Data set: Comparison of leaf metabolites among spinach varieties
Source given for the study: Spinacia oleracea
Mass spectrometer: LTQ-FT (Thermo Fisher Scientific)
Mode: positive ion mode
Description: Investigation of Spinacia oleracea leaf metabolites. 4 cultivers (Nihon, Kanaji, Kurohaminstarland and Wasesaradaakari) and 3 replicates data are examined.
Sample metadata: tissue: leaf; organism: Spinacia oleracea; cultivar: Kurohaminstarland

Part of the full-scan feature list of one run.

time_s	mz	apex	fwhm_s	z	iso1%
444	191.085	3.1e4	17	-	-
444	479.078	2.5e4	13	-	-
446	744.202	1.3e4	38	-	-
449	210.060	2.4e4	14	-	-
449	377.041	2.3e4	9	-	-
449	232.988	1.3e4	25	-	-
450	404.034	3.5e4	13	-	-
450	596.061	3.1e4	25	-	-
453	234.060	2.6e4	11	-	-
453	394.323	1.8e4	25	-	-
453	479.580	1.3e4	9	-	-
453	115.495	8.7e3	13	-	-
455	500.048	5.2e4	25	2	38
455	807.060	3.4e4	30	-	-
455	575.092	3.0e4	30	-	-
455	308.021	2.5e4	26	-	-
455	266.232	2.4e4	34	-	-
455	786.140	1.7e4	13	-	-
455	382.082	1.4e4	22	-	-
456	404.034	3.6e4	13	-	-
456	234.061	2.4e4	16	-	-
456	385.061	1.5e4	20	-	-
456	423.006	8.3e3	29	-	-
458	438.980	1.2e4	26	-	-
460	599.057	3.1e4	32	-	-
460	360.142	1.5e4	31	-	-
460	402.078	8.1e3	21	-	-
462	380.032	3.9e4	20	-	-
462	479.079	2.5e4	13	-	-
463	615.034	3.8e4	38	-	-
463	159.113	1.4e4	15	-	-
463	404.536	1.4e4	9	-	-
463	801.307	1.1e4	11	-	-
466	377.041	2.6e4	31	-	-
466	325.113	1.2e4	27	-	-
466	188.019	9.7e3	11	-	-
468	810.398	1.1e4	13	-	-
469	479.079	2.6e4	8	-	-
469	294.263	1.4e4	16	-	-
469	224.185	1.1e4	11	-	-
471	249.206	2.2e4	27	-	-
471	308.021	1.8e4	8	-	-
471	906.927	1.4e4	29	-	-
474	234.061	1.6e4	9	-	-
474	204.086	1.4e4	8	-	-
474	554.123	8.5e3	24	-	-
476	906.426	1.4e4	16	-	-
480	266.232	3.1e4	10	-	-
480	236.184	2.1e4	7	-	-
480	204.086	1.8e4	7	-	-
480	383.066	1.3e4	16	-	-
482	553.180	1.1e4	21	-	-
482	394.311	1.0e4	23	-	-
485	377.041	2.7e4	22	-	-
485	249.206	2.0e4	14	-	-
485	304.640	7.3e3	52	-	-
485	188.019	6.3e3	22	-	-
487	159.113	1.4e4	24	-	-
489	379.038	2.3e4	55	-	-
489	204.086	1.7e4	18	-	-
489	324.206	9.3e3	25	-	-
489	366.285	7.5e3	39	-	-
490	266.232	2.6e4	7	-	-
493	811.917	1.3e4	45	-	-
493	198.185	9.4e3	35	-	-
494	168.065	6.7e3	25	-	-
496	210.061	2.7e4	21	-	-
496	391.284	1.4e4	74	-	-
498	810.398	1.3e4	21	2	61
498	188.019	5.7e3	23	-	-
499	493.116	2.1e4	27	-	-
499	195.087	5.2e3	27	-	-
501	224.185	8.5e3	33	-	-
503	266.232	3.4e4	13	1	19
507	460.202	1.4e4	20	-	-
509	377.041	2.7e4	21	-	-
509	493.116	2.2e4	7	-	-
509	249.206	2.1e4	25	-	-
509	612.207	9.6e3	20	-	-
511	266.232	3.6e4	7	-	-
511	376.042	1.1e4	32	-	-
513	380.032	4.0e4	131	1	20
513	381.079	3.3e4	12	-	-
513	159.113	1.6e4	20	-	-
513	204.086	1.6e4	16	-	-
513	1495.711	1.1e4	27	-	-
513	497.110	9.1e3	52	-	-
513	195.087	8.3e3	42	-	-
513	304.641	6.3e3	28	-	-
514	811.918	1.6e4	90	-	-
514	224.185	1.4e4	36	-	-
514	810.398	1.3e4	19	-	-
514	493.109	4.3e3	12	-	-
516	308.091	1.6e4	30	-	-
516	324.207	8.6e3	25	-	-
519	287.162	5.6e3	22	-	-
521	266.232	3.4e4	8	-	-
523	493.116	2.5e4	89	1	22
523	171.076	8.5e3	17	-	-
525	204.086	1.7e4	15	-	-
